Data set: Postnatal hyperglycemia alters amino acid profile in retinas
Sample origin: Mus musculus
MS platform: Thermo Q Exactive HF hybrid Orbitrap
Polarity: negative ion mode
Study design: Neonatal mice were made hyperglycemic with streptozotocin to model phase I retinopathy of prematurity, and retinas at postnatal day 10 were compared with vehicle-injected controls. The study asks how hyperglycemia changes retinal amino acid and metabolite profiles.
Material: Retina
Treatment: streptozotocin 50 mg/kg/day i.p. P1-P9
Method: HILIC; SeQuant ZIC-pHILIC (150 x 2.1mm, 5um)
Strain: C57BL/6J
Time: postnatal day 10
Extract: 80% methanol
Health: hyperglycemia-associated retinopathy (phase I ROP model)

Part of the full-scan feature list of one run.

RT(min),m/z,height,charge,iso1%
10.69,401.0568,1.0e5,1,17
10.69,381.0308,1.0e5,1,18
10.69,272.0230,9.3e4,-,-
10.69,383.0999,9.3e4,1,15
10.69,254.6972,8.6e4,3,24
10.69,766.1087,7.7e4,1,24
10.69,343.0814,5.5e4,-,-
10.69,586.1405,3.1e4,-,-
10.69,286.0720,2.7e4,-,-
10.69,327.0863,2.7e4,-,-
10.69,421.1131,2.6e4,-,-
10.69,715.1013,2.3e4,-,-
10.69,361.0920,2.1e4,-,-
10.69,629.1285,2.0e4,-,-
10.69,382.1036,1.9e4,-,-
10.69,236.0227,1.9e4,-,-
10.69,536.0671,1.9e4,-,-
10.71,242.0511,1.6e5,1,7
10.71,206.0297,1.5e5,1,11
10.71,424.0328,1.1e5,-,-
10.71,353.0892,1.1e5,-,-
10.71,299.0372,9.3e4,-,-
10.71,693.1191,9.1e4,1,29
10.71,359.1191,6.7e4,-,-
10.71,220.0277,6.6e4,-,-
10.71,499.1071,6.1e4,-,-
10.71,345.9377,5.0e4,-,-
10.71,371.0827,4.7e4,-,-
10.71,149.0443,4.7e4,-,-
10.71,232.0819,4.6e4,-,-
10.71,300.0390,4.5e4,-,-
10.71,462.1284,2.9e4,-,-
10.71,170.9959,2.8e4,-,-
10.71,352.0929,2.6e4,-,-
10.71,229.1298,2.4e4,-,-
10.71,389.0933,2.1e4,-,-
10.71,189.0394,1.8e4,-,-
10.74,307.1141,1.6e5,1,15
10.74,379.0685,8.9e4,1,14
10.74,192.0221,8.5e4,1,22
10.74,427.1257,6.5e4,1,23
10.74,474.0919,6.5e4,1,18
10.74,188.0554,5.6e4,-,-
10.74,397.0788,3.8e4,-,-
10.74,396.0601,3.5e4,-,-
10.74,212.0644,3.0e4,-,-
10.74,272.0441,2.4e4,-,-
10.74,225.0179,2.3e4,-,-
10.74,378.0717,2.3e4,-,-
10.74,522.0880,1.9e4,-,-
10.74,384.0963,1.8e4,-,-
10.74,214.8320,1.8e4,-,-
10.74,283.0294,1.8e4,-,-
10.74,190.0170,1.8e4,-,-
10.77,347.0525,1.2e5,-,-
10.77,486.0558,4.8e4,-,-
10.77,204.0327,4.4e4,-,-
10.77,176.0553,2.6e4,-,-
10.77,193.0344,1.9e4,-,-
10.79,146.0446,1.8e5,-,-
10.79,119.0337,1.5e5,-,-
10.79,231.0979,1.1e5,-,-
10.79,143.0337,1.1e5,-,-
10.79,131.0337,1.0e5,-,-
10.79,134.0460,8.5e4,-,-
10.79,236.0041,6.5e4,-,-
10.79,87.0439,6.3e4,-,-
10.79,118.0727,5.3e4,-,-
10.79,346.1705,4.7e4,-,-
10.79,603.1585,4.3e4,-,-
10.79,228.0635,2.9e4,-,-
10.79,268.1033,2.9e4,-,-
10.79,89.0382,2.6e4,-,-
10.79,426.1298,2.5e4,-,-
10.79,358.1349,2.4e4,-,-
10.79,436.1580,2.3e4,-,-
10.79,338.0725,1.8e4,-,-
10.81,366.1083,9.3e4,-,-
10.81,274.1768,9.2e4,-,-
10.81,88.0238,8.3e4,-,-
10.81,303.1242,6.8e4,-,-
10.81,309.0934,5.8e4,-,-
10.81,160.0426,4.2e4,-,-
10.81,172.0084,3.4e4,-,-
10.81,394.1462,2.3e4,-,-
10.81,375.1530,2.2e4,-,-
10.81,141.9791,2.0e4,-,-
10.84,74.0235,1.6e5,-,-
10.84,477.1249,8.4e4,1,21
10.84,168.0420,5.9e4,-,-
10.84,315.0879,5.5e4,-,-
10.84,306.0997,4.8e4,-,-
10.84,608.1948,4.7e4,-,-
10.84,271.1019,3.5e4,-,-
10.84,174.0114,3.1e4,-,-
10.84,143.0701,2.8e4,-,-
10.84,297.0773,2.6e4,-,-
10.84,173.0445,2.5e4,-,-
10.84,370.1465,2.1e4,-,-
10.84,454.2402,1.8e4,-,-
10.84,466.2037,1.8e4,-,-
10.86,125.8979,8.5e4,-,-
10.86,174.9827,8.5e4,-,-
10.86,154.0962,5.4e4,-,-
10.86,242.0790,3.7e4,-,-
10.86,343.1363,3.2e4,-,-
10.86,345.1038,3.0e4,-,-
10.86,249.1197,3.0e4,-,-
10.86,152.9946,2.5e4,-,-
10.86,233.1539,2.4e4,-,-
10.86,137.0344,2.3e4,-,-
10.86,162.0685,2.1e4,-,-
10.86,192.9872,1.8e4,-,-
10.88,226.0478,6.5e4,-,-
10.88,78.9578,5.4e4,-,-
10.88,241.0714,5.1e4,-,-
10.88,309.1310,4.4e4,-,-
10.88,118.0263,4.3e4,-,-
10.88,337.0894,3.4e4,-,-
10.88,307.0665,3.4e4,-,-
10.91,270.0648,1.2e5,-,-
10.91,311.1285,1.0e5,-,-
10.91,155.0580,6.3e4,-,-
10.91,357.0459,5.7e4,-,-
10.91,93.0445,4.9e4,-,-
10.91,124.9997,4.3e4,-,-
10.91,284.1165,3.5e4,-,-
10.91,355.0997,3.0e4,-,-
10.91,136.0503,2.4e4,-,-
10.91,317.9932,2.0e4,-,-
10.91,317.1113,1.8e4,-,-
10.93,518.2343,9.6e4,-,-
10.93,362.0772,7.4e4,-,-
10.93,649.3039,6.4e4,-,-
10.93,116.9332,5.8e4,-,-
10.93,411.1643,5.2e4,-,-
10.93,202.0822,3.0e4,-,-
10.93,341.1496,2.7e4,-,-
10.93,441.1943,2.5e4,-,-
10.96,89.0362,1.4e5,-,-
10.96,785.4100,4.5e4,-,-
10.96,131.0449,4.2e4,-,-
10.96,110.0711,3.6e4,-,-
10.99,654.3406,1.6e5,1,30
10.99,214.0436,9.6e4,-,-
10.99,416.2009,6.8e4,-,-
10.99,262.1284,6.2e4,-,-
10.99,154.0950,5.4e4,-,-
10.99,300.1195,5.2e4,-,-
10.99,165.0570,5.2e4,-,-
11.01,97.0269,1.7e5,-,-
11.01,241.0112,1.1e5,-,-
11.01,540.0536,1.0e5,-,-
11.01,304.0781,1.0e5,-,-
11.01,349.0409,8.0e4,-,-
11.01,793.1720,7.9e4,1,35
11.01,432.1269,7.9e4,1,41
11.01,285.1312,7.4e4,-,-
11.01,218.0662,6.9e4,-,-
11.01,393.1976,4.7e4,-,-
11.01,225.9985,3.3e4,-,-
11.01,572.2641,3.0e4,-,-
11.01,302.0990,2.1e4,-,-
11.01,311.1226,2.0e4,-,-
11.01,299.0782,2.0e4,-,-
11.04,568.2332,1.4e5,-,-
11.04,114.9350,1.2e5,-,-
11.04,121.0394,8.1e4,-,-
11.04,74.9895,4.5e4,-,-
11.04,699.3027,3.1e4,-,-
11.04,130.0077,2.9e4,-,-
11.04,129.9804,2.6e4,-,-
11.04,89.0080,2.3e4,-,-
11.06,107.0350,1.7e5,-,-
11.06,437.1633,1.1e5,-,-
11.06,321.1046,8.3e4,-,-
11.06,93.0177,5.4e4,-,-
11.06,381.1100,4.3e4,-,-
11.06,180.0584,4.2e4,-,-
11.06,306.0936,2.8e4,-,-
11.08,322.0887,7.0e4,-,-
11.08,186.0186,4.2e4,-,-
11.08,91.0288,3.6e4,-,-
11.08,174.3841,2.6e4,-,-
11.10,174.8974,1.5e5,-,-
11.10,386.1460,1.5e5,-,-
11.10,255.0763,1.1e5,-,-
11.10,92.0463,9.8e4,-,-
11.10,562.1778,9.7e4,-,-
11.10,102.0184,8.5e4,-,-
11.10,373.0385,7.2e4,-,-
11.10,613.1962,5.3e4,-,-
11.10,249.0544,4.9e4,-,-
11.10,72.9918,2.2e4,-,-
11.10,87.0223,2.1e4,-,-
11.13,125.0165,1.0e5,-,-
11.13,511.1604,6.5e4,-,-
11.13,228.0803,6.3e4,-,-
11.13,277.0582,4.9e4,-,-
11.13,130.0133,4.4e4,-,-
11.13,200.0237,3.0e4,-,-
11.15,197.0058,1.7e5,-,-
11.15,238.0196,7.1e4,-,-
11.15,127.0024,5.2e4,-,-
11.15,556.1234,4.9e4,-,-
11.15,175.6617,4.5e4,-,-
11.15,174.3885,4.5e4,-,-
11.15,94.9627,3.4e4,-,-
11.15,247.0387,3.2e4,-,-
11.17,322.0209,1.7e5,-,-
11.17,350.0487,1.6e5,-,-
11.17,215.1141,1.1e5,-,-
11.17,253.0015,7.0e4,-,-
11.17,107.9328,5.6e4,-,-
11.17,279.0764,5.4e4,-,-
11.17,300.1327,5.0e4,-,-
11.17,94.9961,3.0e4,-,-
11.20,505.1058,1.5e5,-,-
11.20,299.0313,7.6e4,-,-
11.20,350.9350,5.7e4,-,-
11.20,89.0384,2.8e4,-,-
11.23,201.0201,1.0e5,-,-
11.23,675.0834,5.8e4,-,-
11.23,630.1211,5.2e4,-,-
11.23,325.1249,4.1e4,-,-
11.23,372.0860,3.0e4,-,-
11.25,222.8712,1.0e5,-,-
11.25,207.9887,7.8e4,-,-
11.25,461.7710,5.5e4,-,-
11.25,288.0753,5.0e4,-,-
11.27,362.0772,7.0e4,-,-
11.27,226.2663,6.8e4,-,-
11.27,99.0439,6.1e4,-,-
11.27,186.9975,5.8e4,-,-
11.27,88.3859,4.5e4,-,-
11.27,100.5630,4.4e4,-,-
11.27,78.2936,3.2e4,-,-
11.30,379.0684,1.5e5,-,-
11.30,364.0885,1.4e5,-,-
11.30,231.0615,1.3e5,-,-
11.30,162.0476,1.0e5,-,-
11.30,253.0129,9.7e4,-,-
11.30,365.1348,9.1e4,-,-
11.30,905.0554,7.5e4,-,-
11.30,272.9993,7.5e4,-,-
11.30,482.1079,7.4e4,-,-
11.30,278.9979,7.4e4,-,-
11.30,396.0181,6.9e4,-,-
11.30,874.5973,6.8e4,-,-
11.30,353.5394,6.3e4,-,-
11.30,279.3412,6.1e4,-,-
11.30,115.4424,5.6e4,-,-
11.30,226.2686,5.3e4,-,-
11.30,123.6255,4.9e4,-,-
11.30,69.8354,4.0e4,-,-
11.33,316.0338,1.4e5,-,-
11.33,124.1053,1.3e5,-,-
11.33,811.5892,1.3e5,1,38
11.33,123.9060,1.3e5,-,-
11.33,918.0860,9.3e4,-,-
11.33,128.0061,9.3e4,-,-
11.33,795.0671,8.2e4,-,-
11.33,628.5173,7.3e4,-,-
11.33,123.9096,7.1e4,-,-
11.33,124.3861,7.1e4,-,-
11.33,461.7664,6.3e4,-,-
11.33,905.0696,6.3e4,-,-
11.33,133.8863,5.4e4,-,-
11.33,95.9675,4.9e4,-,-
11.36,793.0714,1.7e5,-,-
11.36,81.9519,1.3e5,-,-
11.36,521.0329,1.2e5,-,-
11.36,250.0179,1.2e5,-,-
11.36,733.0858,9.4e4,-,-
11.36,483.0562,7.8e4,-,-
11.36,157.1308,5.2e4,-,-
11.36,306.1725,4.5e4,-,-
11.36,81.9602,3.9e4,-,-
11.36,305.9786,3.4e4,-,-
11.40,106.9796,1.5e5,-,-
11.40,204.0503,1.5e5,-,-
11.40,520.1054,1.4e5,-,-
11.40,681.1205,1.1e5,-,-
11.40,806.1354,8.9e4,-,-
11.40,503.0424,7.9e4,-,-
11.40,670.0522,7.0e4,-,-
11.40,646.0476,6.8e4,-,-
11.40,157.1291,5.2e4,-,-
11.40,186.9999,4.8e4,-,-
11.40,128.0011,4.2e4,-,-
11.40,272.0067,3.8e4,-,-
11.40,255.0085,3.4e4,-,-
11.40,771.0623,3.4e4,-,-
11.43,123.9565,1.7e5,-,-
11.43,261.0721,1.1e5,-,-
11.43,124.0219,9.9e4,-,-
11.43,124.1021,8.3e4,-,-
11.43,420.0220,8.2e4,-,-
11.43,353.5448,5.5e4,-,-
11.43,298.0234,5.3e4,-,-
11.43,124.0389,5.1e4,-,-
11.43,115.0752,4.8e4,-,-
11.43,164.0705,3.9e4,-,-
11.43,78.2930,3.8e4,-,-
11.43,98.0235,3.4e4,-,-
11.45,222.8749,1.2e5,-,-
11.45,124.1059,1.2e5,-,-
11.45,123.9837,9.7e4,-,-
11.45,272.0882,6.5e4,-,-
11.45,217.0821,5.5e4,-,-
11.45,279.3425,5.3e4,-,-
11.48,536.0893,1.7e5,-,-
11.48,661.1045,1.5e5,-,-
11.48,413.0703,8.9e4,-,-
11.48,253.0215,5.3e4,-,-
11.50,292.0580,1.4e5,-,-
11.50,101.0707,8.0e4,-,-
11.50,125.8986,5.3e4,-,-
11.50,93.0177,5.0e4,-,-
11.50,786.1186,4.6e4,-,-
11.53,167.0426,1.1e5,-,-
11.53,174.9849,5.0e4,-,-
11.53,94.9958,2.8e4,-,-
11.56,382.1001,1.2e5,-,-
11.58,214.0477,1.6e5,-,-
11.58,302.0546,5.4e4,-,-
11.58,466.1232,5.0e4,-,-
11.58,593.1442,4.6e4,-,-
11.58,432.1290,3.9e4,-,-
11.58,91.0388,3.7e4,-,-
11.58,157.1292,3.5e4,-,-
11.58,88.3856,2.8e4,-,-
11.58,314.0965,2.1e4,-,-
11.60,350.0725,1.5e5,-,-
11.60,113.0344,1.1e5,-,-
11.60,433.1128,8.0e4,-,-
11.60,337.0772,6.9e4,-,-
11.60,341.1083,6.7e4,-,-
11.60,433.0557,3.9e4,-,-
11.60,573.1271,3.9e4,-,-
11.60,468.1287,3.8e4,-,-
11.60,168.0128,3.5e4,-,-
11.60,235.9992,3.4e4,-,-
11.63,293.0422,1.8e5,-,-
11.63,173.0556,9.3e4,-,-
11.63,258.0378,6.6e4,-,-
11.63,94.9626,2.9e4,-,-
11.63,133.8859,2.4e4,-,-
11.63,69.8354,2.4e4,-,-
11.65,174.0869,1.3e5,-,-
11.65,328.1274,8.8e4,-,-
11.65,157.0858,3.7e4,-,-
11.65,151.0550,3.5e4,-,-
11.65,308.0418,3.1e4,-,-
11.65,104.0590,2.5e4,-,-
11.65,89.0078,2.1e4,-,-
11.65,130.0226,2.0e4,-,-
11.68,454.1260,1.1e5,-,-
11.68,293.0986,1.1e5,-,-
11.68,102.0359,6.6e4,-,-
11.68,159.0288,3.7e4,-,-
11.68,134.0479,3.2e4,-,-
11.68,107.0652,2.8e4,-,-
11.68,100.0391,2.5e4,-,-
11.71,315.0805,1.6e5,-,-
11.71,349.0884,1.5e5,1,17
11.71,241.0111,5.6e4,-,-
11.71,202.0022,4.7e4,-,-
11.71,247.0929,4.7e4,-,-
11.71,418.1020,4.0e4,-,-
11.71,461.7659,3.9e4,-,-
11.71,103.0518,3.6e4,-,-
11.71,169.0971,3.6e4,-,-
11.71,98.9726,3.5e4,-,-
11.71,490.1387,2.5e4,-,-
11.71,155.0642,2.2e4,-,-
11.73,154.0263,1.0e5,-,-
11.73,123.9820,8.2e4,-,-
11.73,314.1118,7.2e4,-,-
11.73,351.0934,6.9e4,-,-
11.73,659.2306,4.2e4,-,-
11.73,228.0635,3.8e4,-,-
11.73,343.0752,3.4e4,-,-
11.73,262.9729,2.8e4,-,-
11.73,320.0614,2.4e4,-,-
11.73,260.0881,2.4e4,-,-
11.73,89.0379,2.2e4,-,-
11.76,357.1064,1.5e5,-,-
11.76,173.9563,4.9e4,-,-
11.76,512.1775,4.8e4,-,-
11.76,245.0556,4.4e4,-,-
11.76,174.9848,3.6e4,-,-
11.76,226.0477,3.5e4,-,-
11.76,222.8715,3.5e4,-,-
11.76,86.5155,3.0e4,-,-
11.76,482.1210,3.0e4,-,-
11.76,174.6715,2.1e4,-,-
11.79,280.0351,1.6e5,-,-
11.79,132.0006,8.1e4,-,-
11.79,123.9919,6.6e4,-,-
